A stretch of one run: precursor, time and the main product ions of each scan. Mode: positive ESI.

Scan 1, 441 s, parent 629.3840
(163.052,100) / (627.398,74) / (315.183,54) / (297.170,49) / (161.072,38) / (133.074,35) / (175.052,33) / (339.184,31) / (269.175,31) / (93.038,30) / (135.053,28) / (626.394,28) / (175.088,26) / (107.055,26)

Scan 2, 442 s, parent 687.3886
(325.130,100) / (685.373,85) / (355.179,47) / (687.387,42) / (311.150,25) / (326.134,21) / (371.173,19) / (353.164,16) / (339.147,14) / (373.189,14) / (356.182,12) / (188.023,11) / (357.191,11) / (339.180,10)

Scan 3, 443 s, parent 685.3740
(325.130,100) / (685.373,90) / (355.179,81) / (371.174,40) / (311.151,24) / (356.180,18) / (353.164,18) / (326.133,18) / (339.181,17) / (339.146,17) / (337.167,13) / (357.193,12) / (373.189,12) / (188.024,10)

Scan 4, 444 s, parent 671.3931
(671.392,100) / (355.178,73) / (339.181,50) / (669.383,43) / (357.195,39) / (371.173,29) / (323.186,28) / (356.184,26) / (338.176,24) / (337.167,20) / (373.189,18) / (341.199,17) / (243.119,14) / (359.208,12)

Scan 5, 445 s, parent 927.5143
(927.515,100) / (651.297,7) / (679.334,5) / (184.052,4) / (925.548,2) / (765.453,2) / (652.311,2) / (680.333,1) / (627.238,1) / (315.182,1) / (135.088,1) / (668.601,1) / (472.240,1) / (652.262,1)

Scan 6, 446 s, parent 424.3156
(424.315,100) / (360.314,14) / (136.047,5) / (150.064,4) / (220.150,3) / (361.318,3) / (409.293,2) / (178.097,2) / (206.132,2) / (346.298,1) / (109.019,1) / (290.232,1) / (137.053,1) / (410.295,1)

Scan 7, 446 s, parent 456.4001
(456.400,100) / (84.995,63) / (397.323,16) / (144.077,9) / (392.806,4) / (398.327,3) / (85.998,3) / (295.286,2) / (95.053,2) / (85.069,1) / (109.072,1)

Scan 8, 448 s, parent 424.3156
(424.315,100) / (360.314,16) / (136.047,8) / (150.064,5) / (220.149,3) / (361.319,3) / (178.098,3) / (409.290,2) / (206.131,2) / (346.298,1) / (422.300,1) / (109.020,1) / (290.232,1) / (248.185,1)

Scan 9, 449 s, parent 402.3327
(338.331,100) / (339.335,22) / (108.018,12) / (340.337,3)

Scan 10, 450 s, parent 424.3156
(424.315,100) / (360.314,13) / (136.046,6) / (150.065,5) / (220.148,4) / (178.097,3) / (409.293,3) / (422.300,3) / (206.133,3) / (346.296,2) / (361.319,2) / (290.230,1) / (358.302,1) / (345.257,1)

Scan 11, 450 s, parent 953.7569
(345.325,100) / (93.023,25) / (346.328,23) / (499.355,20) / (75.009,8) / (327.315,8) / (423.338,7) / (85.067,6) / (639.396,6) / (424.340,6) / (357.196,5) / (355.178,5) / (299.186,5) / (113.102,5)

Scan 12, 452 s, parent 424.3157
(424.316,100) / (360.315,16) / (136.046,5) / (150.064,4) / (361.317,3) / (220.152,3) / (178.098,3) / (422.291,2) / (109.019,2) / (409.295,2) / (410.302,2) / (206.133,1) / (107.054,1) / (157.076,1)

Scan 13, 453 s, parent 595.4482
(309.207,100) / (310.210,22) / (593.275,11) / (172.078,10) / (311.216,4) / (181.085,4) / (533.250,3) / (306.199,2)

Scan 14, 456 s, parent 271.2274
(159.092,100) / (105.040,91) / (119.057,85) / (107.055,75) / (133.075,68) / (121.072,68) / (145.075,66) / (161.109,60) / (271.227,52) / (173.110,51) / (93.037,51) / (269.211,49) / (109.071,47) / (201.143,45)

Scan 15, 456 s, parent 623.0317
(623.032,100) / (540.004,88) / (477.986,27) / (558.013,25) / (475.989,18) / (393.963,15) / (455.981,13) / (413.970,11) / (541.005,10) / (415.968,9) / (331.943,8) / (351.951,8) / (289.930,5) / (457.977,5)

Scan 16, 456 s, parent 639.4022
(339.182,100) / (338.175,63) / (323.187,23) / (324.194,23) / (340.186,18) / (639.402,15) / (637.391,5) / (325.198,5) / (500.482,4) / (355.180,4) / (186.045,3) / (341.193,2) / (262.238,2) / (337.165,2)

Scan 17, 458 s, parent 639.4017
(339.182,100) / (338.175,88) / (639.402,36) / (340.186,23) / (323.187,15) / (637.386,11) / (337.166,8) / (355.179,8) / (324.189,7) / (325.201,7) / (341.195,6) / (500.479,5) / (351.148,5) / (186.045,4)

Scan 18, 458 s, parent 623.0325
(623.033,100) / (540.004,78) / (477.984,32) / (558.015,26) / (393.964,18) / (475.990,17) / (455.983,12) / (413.968,10) / (415.965,8) / (331.944,7) / (541.003,7) / (351.949,7) / (289.930,5) / (353.944,5)

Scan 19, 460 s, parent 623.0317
(623.031,100) / (540.003,75) / (477.984,28) / (558.015,24) / (475.990,17) / (393.961,14) / (455.982,14) / (413.971,10) / (415.968,8) / (331.943,8) / (541.010,7) / (351.953,6) / (289.929,5) / (457.979,4)

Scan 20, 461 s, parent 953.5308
(953.530,100) / (651.301,8) / (705.347,3) / (652.304,3) / (791.478,2) / (951.586,1) / (347.085,1) / (706.356,1) / (339.183,1) / (792.484,1) / (184.051,1) / (489.234,1) / (639.406,1) / (405.133,1)

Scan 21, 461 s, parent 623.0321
(623.032,100) / (540.003,81) / (477.984,30) / (558.015,28) / (475.989,21) / (393.962,18) / (455.982,17) / (415.967,11) / (541.008,11) / (413.970,10) / (331.942,9) / (351.950,8) / (289.929,6) / (457.978,4)

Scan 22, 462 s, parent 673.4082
(355.179,100) / (671.393,55) / (673.412,48) / (325.131,44) / (357.194,43) / (339.182,42) / (371.175,30) / (356.183,27) / (341.199,24) / (326.176,22) / (373.191,21) / (257.098,17) / (311.150,16) / (340.188,15)

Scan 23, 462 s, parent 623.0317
(623.031,100) / (540.003,85) / (477.984,29) / (558.016,20) / (475.989,18) / (393.963,17) / (455.983,15) / (415.966,11) / (413.970,11) / (541.007,9) / (331.944,8) / (351.952,7) / (289.930,6) / (457.975,5)

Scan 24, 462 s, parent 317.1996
(119.057,100) / (161.071,96) / (157.077,92) / (131.059,90) / (145.075,83) / (159.093,78) / (105.039,77) / (147.091,77) / (133.075,76) / (171.095,76) / (93.037,68) / (121.072,65) / (107.055,63) / (163.054,62)

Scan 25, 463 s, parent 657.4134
(655.397,100) / (657.413,77) / (355.178,64) / (339.182,60) / (340.186,24) / (343.177,21) / (357.191,18) / (356.182,18) / (341.197,16) / (654.566,12) / (654.386,11) / (655.568,8) / (255.120,7) / (371.172,7)

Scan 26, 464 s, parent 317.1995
(119.057,100) / (133.074,95) / (145.076,89) / (161.072,88) / (159.093,82) / (147.091,74) / (149.071,67) / (175.090,66) / (105.040,65) / (183.095,65) / (131.059,65) / (93.038,63) / (143.061,62) / (147.055,56)

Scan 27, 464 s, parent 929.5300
(929.530,100) / (653.314,6) / (679.332,4) / (654.313,2) / (680.330,1) / (767.474,1) / (184.052,1) / (566.546,1) / (655.322,1) / (681.344,1)

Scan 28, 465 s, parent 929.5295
(929.529,100) / (653.316,7) / (679.331,5) / (654.318,2) / (767.477,2) / (680.335,1) / (566.549,1) / (184.053,1) / (347.083,1) / (655.319,1) / (307.217,1) / (927.712,1) / (768.479,1)

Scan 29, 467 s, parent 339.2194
(339.219,100) / (187.089,9) / (145.074,9) / (161.072,7) / (337.158,7) / (229.101,6) / (173.073,5) / (107.056,5) / (216.020,5) / (151.086,5) / (337.113,4) / (171.070,4) / (173.111,4) / (193.101,4)

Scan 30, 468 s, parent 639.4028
(338.174,100) / (339.182,97) / (639.403,46) / (324.194,43) / (323.187,32) / (340.187,21) / (325.202,16) / (637.388,12) / (337.169,9) / (500.476,6) / (518.489,5) / (355.180,5) / (186.045,4) / (322.178,3)

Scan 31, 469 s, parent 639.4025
(338.175,100) / (339.181,92) / (639.402,63) / (324.194,34) / (323.186,28) / (340.185,17) / (637.389,16) / (325.202,16) / (337.166,9) / (355.178,7) / (518.488,7) / (341.198,6) / (353.162,5) / (186.044,5)

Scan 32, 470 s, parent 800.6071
(800.608,100) / (184.052,65) / (104.076,16) / (132.075,10) / (185.054,9) / (797.636,4) / (798.636,3) / (124.972,2) / (613.556,2) / (797.508,1) / (186.059,1)

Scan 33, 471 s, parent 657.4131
(657.412,100) / (655.399,82) / (355.179,50) / (339.182,36) / (654.568,29) / (343.178,23) / (341.196,20) / (654.388,19) / (343.210,19) / (340.188,17) / (655.573,16) / (373.190,15) / (357.191,15) / (371.174,15)

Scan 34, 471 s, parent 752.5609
(361.265,100) / (184.052,40) / (362.268,23) / (392.286,22) / (203.159,14) / (307.288,13) / (294.302,9) / (611.543,9) / (121.072,7) / (393.290,7) / (95.053,7) / (109.071,5) / (147.093,5) / (750.591,5)

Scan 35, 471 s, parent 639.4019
(338.175,100) / (639.402,80) / (339.182,73) / (323.186,15) / (324.193,14) / (637.389,14) / (340.186,13) / (341.197,9) / (500.477,9) / (325.199,8) / (337.168,7) / (355.176,7) / (518.487,6) / (262.240,6)

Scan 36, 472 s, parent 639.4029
(338.175,100) / (339.181,76) / (639.401,75) / (324.193,20) / (340.186,17) / (323.188,12) / (637.385,11) / (186.044,8) / (325.200,7) / (355.178,7) / (341.192,6) / (518.487,5) / (337.165,5) / (500.480,4)

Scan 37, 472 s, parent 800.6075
(800.609,100) / (184.052,68) / (104.077,19) / (132.075,7) / (185.056,6) / (797.632,5) / (798.632,3) / (178.086,3) / (124.971,2) / (613.563,1)

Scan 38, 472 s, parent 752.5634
(361.265,100) / (362.268,34) / (184.051,33) / (392.285,27) / (307.287,14) / (611.537,12) / (203.159,11) / (294.306,10) / (121.073,8) / (393.285,7) / (119.056,7) / (104.076,6) / (107.055,5) / (145.076,5)

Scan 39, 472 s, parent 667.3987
(325.130,100) / (353.199,91) / (337.166,77) / (339.183,62) / (323.186,62) / (338.173,45) / (355.180,37) / (311.150,31) / (354.202,30) / (339.149,23) / (371.172,18) / (354.173,16) / (324.191,14) / (528.509,13)

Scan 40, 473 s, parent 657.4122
(657.412,100) / (655.402,81) / (339.182,50) / (355.178,49) / (654.566,36) / (341.196,24) / (373.188,23) / (357.195,19) / (371.173,19) / (655.573,16) / (343.180,16) / (343.216,16) / (340.184,15) / (654.384,15)

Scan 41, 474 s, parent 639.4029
(338.175,100) / (339.182,77) / (639.403,55) / (324.196,15) / (340.185,14) / (637.382,13) / (323.185,12) / (186.043,8) / (500.482,8) / (355.176,7) / (325.202,6) / (518.488,6) / (341.197,6) / (337.165,5)

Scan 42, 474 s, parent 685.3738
(355.177,100) / (325.130,64) / (371.173,52) / (682.601,52) / (683.603,31) / (683.435,31) / (353.162,26) / (683.400,25) / (311.146,24) / (369.194,22) / (337.165,22) / (341.197,22) / (338.174,22) / (339.182,21)

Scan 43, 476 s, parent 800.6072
(800.607,100) / (184.052,57) / (104.077,17) / (185.056,7) / (132.075,7) / (797.631,4) / (798.635,3) / (613.552,2) / (124.972,2) / (361.265,2) / (186.057,2) / (440.312,1) / (614.555,1) / (798.549,1)

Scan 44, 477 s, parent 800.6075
(800.607,100) / (184.052,55) / (104.077,18) / (132.075,8) / (185.056,6) / (797.628,4) / (798.637,3) / (86.064,2) / (613.558,2) / (186.056,1) / (178.084,1)

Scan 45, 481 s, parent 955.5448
(955.545,100) / (653.313,8) / (705.353,4) / (654.317,3) / (793.487,2) / (641.422,1) / (706.351,1) / (679.333,1) / (359.251,1) / (331.216,1) / (655.327,1) / (794.489,1) / (135.090,1) / (339.182,1)

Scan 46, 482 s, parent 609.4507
(307.213,100) / (609.452,76) / (135.089,52) / (338.174,43) / (171.095,34) / (161.108,33) / (159.093,33) / (145.075,33) / (93.037,32) / (267.195,32) / (285.207,32) / (95.053,29) / (173.112,29) / (175.125,28)

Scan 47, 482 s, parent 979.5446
(979.546,100) / (677.316,6) / (705.350,4) / (678.319,2) / (706.357,2) / (817.497,1) / (405.130,1) / (818.495,1) / (184.053,1) / (679.325,1) / (977.622,1) / (515.256,1) / (371.171,1)

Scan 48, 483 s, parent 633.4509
(633.450,100) / (145.075,49) / (131.058,46) / (331.217,46) / (161.109,44) / (119.057,42) / (173.110,38) / (359.249,35) / (593.399,32) / (133.075,32) / (93.038,31) / (159.092,31) / (171.095,29) / (121.072,29)

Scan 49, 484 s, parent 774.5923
(184.052,100) / (774.591,73) / (104.076,16) / (185.056,12) / (132.075,5) / (186.057,3) / (772.622,3) / (771.610,3) / (731.503,2) / (428.369,2)

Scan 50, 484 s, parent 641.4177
(641.418,100) / (357.194,100) / (639.401,72) / (338.173,34) / (638.389,22) / (358.198,17) / (339.179,14) / (500.479,13) / (520.507,12) / (502.493,12) / (355.178,10) / (518.492,9) / (309.208,9) / (264.253,8)

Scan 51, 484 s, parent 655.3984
(655.399,100) / (355.178,88) / (339.182,58) / (653.383,49) / (341.196,34) / (371.174,31) / (338.174,21) / (356.181,16) / (340.190,15) / (357.192,14) / (255.119,13) / (637.407,13) / (343.179,12) / (373.190,12)

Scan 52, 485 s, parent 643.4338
(641.419,100) / (357.194,82) / (643.433,43) / (358.198,18) / (502.494,14) / (520.507,13) / (640.404,13) / (264.253,10) / (522.523,9) / (518.491,9) / (355.179,8) / (500.478,8) / (339.181,7) / (280.251,7)

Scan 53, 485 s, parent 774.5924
(184.052,100) / (774.590,67) / (104.076,11) / (185.055,10) / (132.074,5) / (771.612,3) / (186.058,3) / (428.371,3) / (731.496,3) / (86.064,2) / (124.972,2)

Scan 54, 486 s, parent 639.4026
(637.387,100) / (639.399,77) / (357.194,73) / (338.175,62) / (593.394,29) / (339.180,26) / (355.178,18) / (500.481,14) / (594.405,13) / (353.164,11) / (337.166,10) / (518.487,10) / (307.193,10) / (358.197,10)

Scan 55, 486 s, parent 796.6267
(184.052,100) / (104.076,12) / (796.624,7) / (185.055,6) / (132.075,5)

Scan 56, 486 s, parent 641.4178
(641.418,100) / (639.402,24) / (357.193,17) / (339.181,15) / (338.174,14) / (264.254,13) / (502.493,12) / (262.238,10) / (355.181,10) / (518.494,10) / (520.508,10) / (500.481,9) / (280.250,8) / (638.391,8)

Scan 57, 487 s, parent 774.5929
(184.052,100) / (774.591,81) / (104.076,10) / (185.055,9) / (132.075,7) / (428.366,5) / (772.627,3) / (124.972,3) / (186.056,3) / (731.498,3) / (771.603,3) / (163.985,2)

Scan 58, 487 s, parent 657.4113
(655.400,100) / (339.182,88) / (355.179,56) / (657.412,51) / (654.569,39) / (341.198,24) / (655.573,22) / (356.183,18) / (357.196,17) / (340.186,17) / (373.190,17) / (343.213,12) / (371.171,12) / (337.168,11)

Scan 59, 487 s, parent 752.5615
(361.264,100) / (184.053,32) / (362.268,29) / (613.554,27) / (392.287,25) / (203.160,15) / (294.305,13) / (307.287,11) / (614.556,11) / (611.541,10) / (119.057,8) / (750.588,8) / (121.073,7) / (393.286,7)

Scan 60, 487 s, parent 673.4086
(671.395,100) / (355.177,77) / (673.411,47) / (546.523,45) / (341.199,44) / (371.175,41) / (528.510,36) / (262.238,34) / (339.183,34) / (357.194,26) / (356.184,24) / (325.129,18) / (387.170,17) / (547.526,17)

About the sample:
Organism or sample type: Lobophytum sp.
MS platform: maXis
Material: soft coral extract
Project: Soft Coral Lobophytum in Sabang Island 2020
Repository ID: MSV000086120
